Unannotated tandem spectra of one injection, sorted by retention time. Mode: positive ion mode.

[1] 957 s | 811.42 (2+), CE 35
736.74 (100)
680.15 (47)
737.46 (27)
788.26 (18)
1165.49 (16)
680.84 (14)
666.60 (12)
722.76 (11)
793.56 (11)
1222.46 (9)
1164.60 (8)
1166.60 (7)
1066.52 (7)
728.12 (6)

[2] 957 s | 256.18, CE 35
239.21 (100)
130.41 (4)
203.26 (2)
238.12 (2)
88.23 (2)
249.57 (1)
210.21 (1)
188.84 (1)
217.91 (1)
225.51 (1)

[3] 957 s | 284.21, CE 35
239.13 (100)
86.32 (1)

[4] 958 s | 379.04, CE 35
310.95 (100)
309.95 (31)

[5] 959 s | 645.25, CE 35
464.95 (100)
483.24 (54)
303.29 (44)
433.04 (34)
626.81 (33)
621.01 (27)
267.30 (27)
570.69 (25)
516.30 (24)
494.30 (23)
635.44 (23)
446.71 (23)
495.22 (18)
627.50 (17)

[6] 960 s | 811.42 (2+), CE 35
736.76 (100)
680.23 (47)
737.61 (30)
788.60 (21)
723.07 (17)
680.93 (14)
1165.51 (13)
1066.47 (8)
793.61 (8)
666.54 (7)
1164.50 (7)
1222.63 (6)
1065.57 (5)
1166.58 (5)

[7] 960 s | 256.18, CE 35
239.13 (100)
203.18 (6)
130.32 (4)
249.66 (4)
247.30 (2)
246.52 (1)
166.30 (1)
210.26 (1)
237.82 (1)
206.07 (1)

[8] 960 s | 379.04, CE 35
311.01 (100)
310.00 (33)
361.13 (1)

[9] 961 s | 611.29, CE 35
450.26 (100)
399.30 (86)
449.24 (80)
398.24 (63)
579.28 (48)
397.26 (37)
448.26 (26)
438.24 (13)
366.28 (12)
593.05 (11)
195.19 (9)
578.41 (9)
437.22 (9)
367.31 (9)

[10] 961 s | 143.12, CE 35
125.23 (100)
97.19 (6)
122.83 (6)
102.04 (5)
122.20 (3)
134.05 (3)
83.37 (3)
71.31 (2)
115.27 (2)
107.24 (2)
114.65 (2)
131.31 (1)
99.27 (1)

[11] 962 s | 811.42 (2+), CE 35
736.94 (100)
680.17 (49)
788.51 (17)
680.86 (14)
1165.58 (13)
666.21 (11)
722.82 (9)
1164.75 (9)
793.66 (8)
1066.49 (6)
1222.57 (6)
1166.57 (5)
737.89 (5)
666.98 (5)

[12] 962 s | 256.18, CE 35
239.20 (100)
203.17 (40)
130.25 (22)
238.53 (14)
204.18 (14)
249.72 (13)
166.18 (10)
247.13 (9)
217.25 (8)
177.25 (8)
88.27 (7)
102.41 (6)
246.35 (5)
156.21 (5)

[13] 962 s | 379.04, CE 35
310.96 (100)
309.98 (31)
361.01 (2)

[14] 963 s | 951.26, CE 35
908.35 (100)
495.19 (45)
818.98 (41)
907.19 (18)

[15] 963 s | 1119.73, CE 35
1032.63 (100)

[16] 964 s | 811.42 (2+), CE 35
737.06 (100)
680.24 (59)
736.42 (27)
788.38 (20)
1165.47 (16)
680.97 (14)
722.79 (14)
666.25 (12)
793.59 (12)
1164.45 (8)
1166.60 (8)
1066.44 (7)
1222.45 (7)
723.43 (5)

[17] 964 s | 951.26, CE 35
920.04 (100)
495.36 (22)

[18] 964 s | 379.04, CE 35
310.97 (100)
309.99 (32)
361.04 (1)

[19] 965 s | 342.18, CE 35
324.66 (100)
162.90 (85)
117.24 (22)
274.03 (18)
323.51 (9)
322.67 (3)
327.81 (1)
332.46 (1)
333.48 (1)
311.19 (1)
316.46 (1)

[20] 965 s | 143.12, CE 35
125.15 (100)
122.75 (9)
122.11 (6)
102.30 (6)
97.31 (6)
115.25 (4)
134.00 (4)
71.23 (2)
83.38 (2)
99.35 (1)
101.15 (1)
131.49 (1)
127.20 (1)

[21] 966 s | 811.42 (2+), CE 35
737.13 (100)
680.22 (55)
736.46 (23)
788.51 (22)
722.94 (18)
666.17 (18)
1165.50 (17)
680.87 (12)
793.98 (9)
1222.41 (8)
1164.56 (8)
1066.47 (7)
728.17 (7)
666.89 (5)

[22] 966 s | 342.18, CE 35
324.61 (100)
162.97 (83)
117.23 (22)
323.68 (18)
274.05 (18)
332.23 (4)
260.83 (2)
296.41 (2)
179.96 (2)
161.55 (2)
293.75 (2)
297.35 (1)
321.15 (1)
322.19 (1)

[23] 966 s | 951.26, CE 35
915.37 (100)
627.12 (76)
902.33 (56)
495.27 (27)
514.17 (21)
376.31 (17)

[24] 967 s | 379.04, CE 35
310.96 (100)
310.06 (40)
361.12 (1)

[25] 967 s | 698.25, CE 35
676.58 (100)
658.96 (86)
680.41 (64)
594.58 (58)
543.45 (55)
663.26 (52)
603.10 (46)
356.22 (41)
446.20 (37)
353.03 (37)
397.91 (36)
679.26 (36)
535.48 (30)
605.51 (28)

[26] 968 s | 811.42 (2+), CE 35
736.89 (100)
680.23 (43)
788.55 (19)
1165.53 (15)
722.90 (14)
666.18 (12)
680.96 (11)
1164.53 (8)
793.94 (6)
1222.50 (6)
1066.56 (6)
666.97 (4)
728.43 (4)
1166.60 (4)

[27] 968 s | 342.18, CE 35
324.63 (100)
162.98 (72)
117.28 (24)
274.01 (14)
323.07 (6)
162.30 (6)
323.68 (3)
180.13 (3)
333.00 (2)
261.05 (2)
244.95 (1)
297.14 (1)
321.84 (1)

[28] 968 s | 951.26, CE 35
918.81 (100)
909.72 (87)
873.58 (47)
654.32 (43)
852.72 (29)

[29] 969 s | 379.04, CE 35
310.94 (100)
309.99 (31)

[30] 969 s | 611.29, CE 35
450.15 (100)
399.23 (88)
398.26 (86)
449.20 (83)
579.26 (47)
397.22 (39)
448.23 (29)
438.23 (19)
195.16 (15)
367.26 (14)
437.13 (11)
366.27 (10)
593.23 (9)
370.26 (9)

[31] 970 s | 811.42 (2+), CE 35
736.78 (100)
680.45 (50)
737.48 (30)
788.49 (29)
1165.52 (21)
666.36 (18)
722.94 (17)
679.80 (11)
1222.55 (8)
1164.46 (7)
794.07 (7)
1066.48 (7)
728.03 (6)
793.27 (5)

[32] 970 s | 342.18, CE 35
324.90 (100)
163.06 (98)
323.93 (62)
117.25 (37)
274.08 (18)
162.27 (14)
332.37 (3)
180.16 (3)
333.24 (2)
245.21 (1)
329.50 (1)
248.35 (1)
321.74 (1)
258.54 (1)

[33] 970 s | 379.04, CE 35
310.94 (100)
309.98 (32)
132.20 (1)
172.11 (1)

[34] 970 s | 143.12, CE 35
125.12 (100)
97.30 (8)
122.80 (5)
102.34 (4)
131.05 (4)
115.20 (4)
122.11 (3)
71.37 (2)
83.38 (2)
69.35 (2)
111.25 (2)
134.09 (1)
131.76 (1)
85.23 (1)

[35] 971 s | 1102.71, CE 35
666.30 (100)
665.29 (72)
648.23 (49)
1084.54 (46)
486.25 (29)
1044.21 (27)
647.19 (20)
487.25 (15)
485.33 (14)
971.29 (13)
893.33 (10)
892.52 (8)
989.04 (8)
1074.51 (8)

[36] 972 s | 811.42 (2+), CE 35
736.92 (100)
680.17 (43)
666.21 (14)
680.85 (13)
1165.48 (13)
722.81 (10)
788.30 (10)
1222.54 (7)
1164.46 (7)
793.55 (7)
789.00 (6)
1066.51 (5)
727.80 (4)
667.05 (4)

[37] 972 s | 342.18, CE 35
324.70 (100)
163.13 (65)
117.15 (25)
162.45 (17)
323.53 (13)
274.04 (12)
245.15 (2)
322.42 (2)
180.20 (1)
319.19 (1)

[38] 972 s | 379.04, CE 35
311.00 (100)
310.00 (31)
132.20 (2)
361.17 (1)

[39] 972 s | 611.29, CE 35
450.18 (100)
399.22 (78)
449.21 (74)
398.27 (73)
397.28 (36)
579.40 (30)
448.26 (24)
578.80 (17)
437.17 (15)
195.18 (13)
593.10 (11)
438.26 (9)
366.35 (9)
367.22 (9)

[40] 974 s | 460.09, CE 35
147.14 (100)
338.88 (36)
337.80 (3)
279.07 (1)

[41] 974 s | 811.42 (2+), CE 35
736.87 (100)
680.18 (41)
1165.47 (18)
680.88 (16)
788.27 (13)
666.24 (12)
722.75 (12)
793.68 (8)
1164.51 (8)
1222.61 (7)
728.06 (6)
1066.52 (6)
788.94 (6)
1166.52 (5)

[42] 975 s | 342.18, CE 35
324.74 (100)
163.17 (73)
323.90 (36)
117.17 (30)
274.02 (30)
162.55 (18)
245.23 (6)
333.26 (5)
296.31 (4)
322.46 (4)
311.35 (3)
326.35 (2)
253.16 (2)
288.66 (2)

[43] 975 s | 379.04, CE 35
310.93 (100)
309.97 (32)
132.14 (2)
273.17 (2)

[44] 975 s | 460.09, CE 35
147.15 (100)
338.78 (33)
337.87 (2)
442.09 (2)

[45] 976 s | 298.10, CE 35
136.19 (100)
163.10 (6)
253.08 (2)
145.17 (2)
97.28 (1)

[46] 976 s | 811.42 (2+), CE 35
736.69 (100)
680.26 (42)
737.42 (27)
788.45 (24)
666.31 (21)
681.01 (18)
1165.48 (18)
722.80 (12)
1222.47 (11)
793.60 (10)
1166.46 (9)
1066.55 (8)
1164.53 (8)
728.17 (7)

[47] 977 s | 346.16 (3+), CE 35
469.40 (100)
330.98 (30)
460.44 (27)
446.13 (10)
319.37 (8)
298.09 (8)
410.78 (5)
307.30 (5)
324.87 (5)
446.75 (5)
396.67 (4)
313.36 (3)
437.03 (3)
437.71 (3)

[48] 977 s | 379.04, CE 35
310.94 (100)
310.08 (42)
361.01 (1)

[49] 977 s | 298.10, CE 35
136.19 (100)
163.15 (5)
253.18 (3)
145.18 (2)
97.26 (1)

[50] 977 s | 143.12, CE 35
125.19 (100)
122.47 (8)
97.24 (5)
102.17 (5)
131.03 (3)
115.27 (3)
133.89 (2)
71.34 (1)

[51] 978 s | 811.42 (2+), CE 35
736.76 (100)
680.48 (55)
737.43 (31)
1165.49 (18)
788.29 (18)
679.84 (17)
793.69 (14)
722.77 (13)
666.20 (13)
728.09 (9)
1222.52 (9)
1164.45 (8)
1066.48 (7)
789.02 (7)

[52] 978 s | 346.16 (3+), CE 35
469.37 (100)
331.01 (39)
460.40 (29)
446.36 (17)
319.37 (5)
298.01 (5)
313.39 (5)
396.87 (5)
307.38 (4)
410.66 (4)
325.09 (4)
437.17 (4)
437.80 (3)
332.00 (2)

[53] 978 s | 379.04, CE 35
310.96 (100)
310.00 (35)
361.15 (1)

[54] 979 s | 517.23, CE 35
385.05 (100)
223.28 (70)
499.21 (33)
337.38 (22)
505.42 (20)
435.66 (14)
486.21 (13)
241.21 (10)
443.77 (9)
409.17 (8)
440.70 (8)
459.41 (8)
490.83 (7)
396.73 (7)

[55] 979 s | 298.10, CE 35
136.16 (100)
163.16 (6)
253.19 (5)
145.14 (2)
97.21 (2)

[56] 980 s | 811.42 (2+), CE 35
736.92 (100)
680.36 (47)
788.46 (17)
1165.57 (15)
666.15 (11)
793.63 (9)
722.83 (7)
1222.48 (7)
728.06 (5)
1164.52 (5)
667.01 (5)
723.51 (5)
681.36 (4)
1066.47 (4)

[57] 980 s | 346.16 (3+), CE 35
469.35 (100)
330.96 (43)
460.33 (29)
446.34 (23)
307.40 (8)
297.95 (6)
313.12 (4)
396.85 (3)
324.90 (3)
319.41 (3)
437.21 (3)
410.67 (2)
331.98 (2)
411.35 (2)

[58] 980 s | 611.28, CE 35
450.16 (100)
399.31 (91)
449.19 (83)
398.24 (73)
579.22 (43)
397.25 (42)
448.20 (18)
369.19 (14)
195.15 (14)
366.23 (12)
438.24 (12)
367.20 (10)
437.19 (9)
196.19 (8)

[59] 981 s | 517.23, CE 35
385.22 (100)
223.20 (37)
499.21 (16)
445.18 (14)
470.90 (12)
508.76 (9)
459.21 (8)
432.77 (8)
355.10 (8)
416.48 (7)
205.25 (7)
413.93 (6)
337.19 (6)
468.27 (6)

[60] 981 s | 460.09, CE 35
147.12 (100)
338.87 (39)
337.95 (3)
446.35 (1)
279.05 (1)

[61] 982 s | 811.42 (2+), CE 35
736.77 (100)
680.17 (53)
737.45 (29)
788.48 (23)
680.91 (20)
1165.52 (17)
666.46 (13)
793.52 (12)
722.79 (12)
1164.55 (11)
1222.52 (9)
1066.53 (9)
1166.57 (5)
723.47 (5)

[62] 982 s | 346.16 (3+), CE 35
469.38 (100)
331.00 (52)
460.36 (37)
446.21 (15)
297.92 (11)
307.35 (10)
446.84 (10)
313.26 (6)
410.61 (4)
324.93 (3)
331.97 (3)
319.20 (2)
437.96 (2)
337.00 (2)

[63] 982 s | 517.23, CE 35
385.19 (100)
223.20 (69)
499.10 (17)
508.40 (8)
319.38 (7)
183.18 (7)
499.79 (6)
496.66 (6)
460.75 (6)
448.27 (5)
365.51 (5)
470.16 (5)
241.10 (5)
431.06 (5)

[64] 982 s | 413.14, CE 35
281.12 (100)
268.18 (8)
162.16 (2)
294.05 (1)

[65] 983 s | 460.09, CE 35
147.11 (100)
338.85 (34)
338.09 (7)
446.27 (1)
279.15 (1)
414.20 (1)

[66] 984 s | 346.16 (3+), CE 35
469.39 (100)
330.97 (53)
460.33 (34)
446.34 (27)
297.95 (10)
307.40 (9)
437.44 (4)
313.39 (4)
324.92 (4)
319.18 (4)
410.61 (3)
336.84 (3)
332.07 (2)
432.18 (2)

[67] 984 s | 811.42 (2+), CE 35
736.81 (100)
680.24 (47)
737.60 (23)
666.22 (16)
788.54 (16)
1165.51 (14)
681.02 (13)
722.93 (12)
1164.51 (9)
793.72 (9)
1222.52 (7)
1166.56 (6)
1066.45 (5)
728.03 (4)

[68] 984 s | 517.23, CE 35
385.18 (100)
223.22 (54)
498.92 (10)
508.30 (6)
205.17 (5)
459.33 (5)
183.10 (4)
241.08 (4)
494.43 (4)
355.21 (3)
467.27 (3)
475.04 (3)
367.42 (3)
428.65 (2)

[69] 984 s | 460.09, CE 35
147.12 (100)
338.91 (35)
338.21 (8)
446.20 (4)
442.11 (2)
428.41 (1)
421.69 (1)
450.87 (1)

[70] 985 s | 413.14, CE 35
281.09 (100)
268.11 (9)
136.15 (1)
162.21 (1)

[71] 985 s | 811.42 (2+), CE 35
736.71 (100)
680.19 (56)
737.44 (38)
722.92 (26)
788.52 (20)
1165.53 (19)
680.96 (16)
666.21 (14)
793.64 (11)
1222.54 (9)
1164.60 (9)
1066.48 (9)
1166.53 (6)
1065.50 (4)

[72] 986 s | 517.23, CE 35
385.14 (100)
223.25 (61)
499.17 (11)
459.09 (6)
493.79 (5)
508.22 (4)
241.20 (4)
337.10 (4)
485.73 (4)
430.25 (3)
355.24 (3)
422.98 (3)
435.66 (3)
319.38 (3)

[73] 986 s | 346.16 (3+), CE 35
469.19 (100)
330.93 (70)
469.84 (42)
446.34 (33)
460.17 (29)
298.06 (16)
460.79 (13)
307.23 (11)
313.32 (7)
437.61 (6)
410.92 (5)
319.30 (4)
324.95 (3)
451.35 (3)

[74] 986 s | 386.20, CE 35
295.14 (100)
368.43 (52)
294.50 (42)
258.90 (25)
237.09 (24)
258.30 (19)
224.30 (19)
223.24 (16)
350.07 (12)
206.48 (11)
236.44 (11)
115.25 (8)
377.50 (8)
290.01 (6)

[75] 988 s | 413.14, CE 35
281.10 (100)
268.14 (8)
403.76 (6)
344.79 (4)
395.25 (4)
298.20 (2)
348.16 (2)
162.19 (2)
301.17 (2)
376.99 (2)
294.09 (2)
136.21 (2)
316.32 (2)
381.25 (1)

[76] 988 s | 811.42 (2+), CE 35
736.65 (100)
680.11 (49)
737.45 (22)
788.25 (20)
1165.52 (15)
666.19 (11)
680.98 (10)
1164.49 (10)
723.07 (10)
1066.45 (7)
1222.62 (7)
794.00 (6)
793.20 (6)
1065.48 (5)

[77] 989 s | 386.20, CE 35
294.97 (100)
368.67 (37)
236.79 (26)
224.29 (26)
258.73 (24)
367.98 (21)
294.15 (19)
223.43 (19)
350.17 (16)
377.60 (16)
206.84 (10)
115.19 (9)
257.64 (8)
359.61 (7)

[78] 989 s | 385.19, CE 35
223.25 (100)
349.12 (40)
367.12 (35)
205.18 (15)
289.28 (13)
145.25 (12)
331.17 (9)
376.10 (9)
183.14 (8)
241.11 (7)
165.19 (6)
307.16 (5)
271.01 (5)
368.29 (5)

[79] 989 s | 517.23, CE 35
385.18 (100)
508.14 (57)
223.20 (56)
499.08 (29)
507.40 (24)
337.29 (21)
468.23 (18)
446.50 (17)
473.28 (17)
426.97 (16)
445.26 (16)
354.67 (15)
508.96 (14)
451.73 (12)

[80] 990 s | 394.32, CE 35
232.14 (100)
376.17 (90)
247.25 (84)
385.03 (69)
358.23 (59)
350.37 (41)
335.42 (38)
312.07 (37)
377.04 (36)
362.37 (36)
313.11 (34)
363.16 (33)
246.61 (26)
379.11 (20)

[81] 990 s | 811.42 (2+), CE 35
736.83 (100)
680.20 (45)
680.93 (17)
1165.41 (16)
788.27 (15)
722.73 (13)
666.26 (11)
793.67 (9)
788.99 (8)
1164.49 (7)
1222.57 (6)
727.88 (6)
1166.44 (6)
1066.45 (5)

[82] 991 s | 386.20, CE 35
294.98 (100)
224.25 (73)
350.09 (47)
223.16 (44)
368.33 (41)
367.73 (39)
236.88 (39)
373.97 (29)
258.95 (20)
368.95 (19)
332.09 (19)
257.86 (13)
290.19 (13)
265.30 (11)

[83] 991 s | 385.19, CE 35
223.26 (100)
367.10 (30)
349.16 (23)
205.18 (13)
289.12 (13)
183.25 (8)
264.19 (8)
331.17 (6)
137.30 (5)
265.03 (5)
145.32 (5)
241.22 (5)
307.08 (5)
165.14 (4)

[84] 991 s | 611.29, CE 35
450.19 (100)
399.17 (78)
449.16 (70)
398.22 (53)
579.22 (38)
397.22 (33)
448.15 (18)
195.18 (13)
438.24 (13)
437.14 (11)
196.21 (11)
436.13 (8)
367.25 (8)
593.36 (8)

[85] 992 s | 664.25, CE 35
653.05 (100)
291.16 (96)
621.27 (95)
229.03 (76)
308.91 (63)
627.04 (54)
645.66 (43)
408.32 (41)
471.18 (41)
193.21 (39)
517.06 (36)
528.07 (33)
272.91 (32)
648.73 (30)

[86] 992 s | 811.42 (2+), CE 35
736.82 (100)
680.30 (53)
1165.55 (16)
788.66 (14)
722.75 (13)
1164.53 (10)
666.28 (9)
793.68 (8)
1066.42 (7)
1222.51 (6)
788.01 (4)
1221.48 (4)
1065.43 (4)
666.96 (4)

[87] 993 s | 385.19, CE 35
223.15 (100)
349.19 (32)
367.22 (22)
205.22 (12)
289.22 (11)
145.23 (10)
331.14 (8)
183.16 (7)
241.15 (6)
137.30 (4)
165.29 (4)
187.35 (3)
375.63 (3)
271.22 (3)

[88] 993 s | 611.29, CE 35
450.13 (100)
399.20 (98)
449.16 (79)
398.22 (62)
397.22 (45)
579.32 (45)
448.16 (22)
438.24 (15)
195.22 (15)
367.25 (14)
369.15 (13)
437.18 (12)
366.27 (11)
370.28 (11)

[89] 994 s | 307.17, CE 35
243.18 (100)
215.22 (58)
262.16 (10)
289.13 (5)
244.18 (3)
298.13 (1)
261.07 (1)
221.16 (1)
280.13 (1)
144.31 (1)
174.11 (1)

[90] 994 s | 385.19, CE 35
223.23 (100)
349.11 (33)
367.14 (23)
205.24 (12)
289.17 (12)
331.20 (11)
183.19 (10)
145.22 (6)
307.15 (5)
241.05 (4)
137.21 (4)
187.24 (4)
265.10 (3)
271.14 (3)

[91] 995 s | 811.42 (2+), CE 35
736.97 (100)
680.23 (43)
1165.60 (19)
788.30 (17)
736.36 (15)
722.97 (15)
666.18 (12)
680.96 (11)
793.65 (8)
1222.54 (8)
1164.52 (7)
728.04 (7)
1066.60 (6)
789.00 (4)

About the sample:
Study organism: Spinacia oleracea
Acquired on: LTQ-FT (Thermo Fisher Scientific)
Sample: tissue: leaf; cultivar: Nihon; organism: Spinacia oleracea
Dataset: Comparison of leaf metabolites among spinach varieties
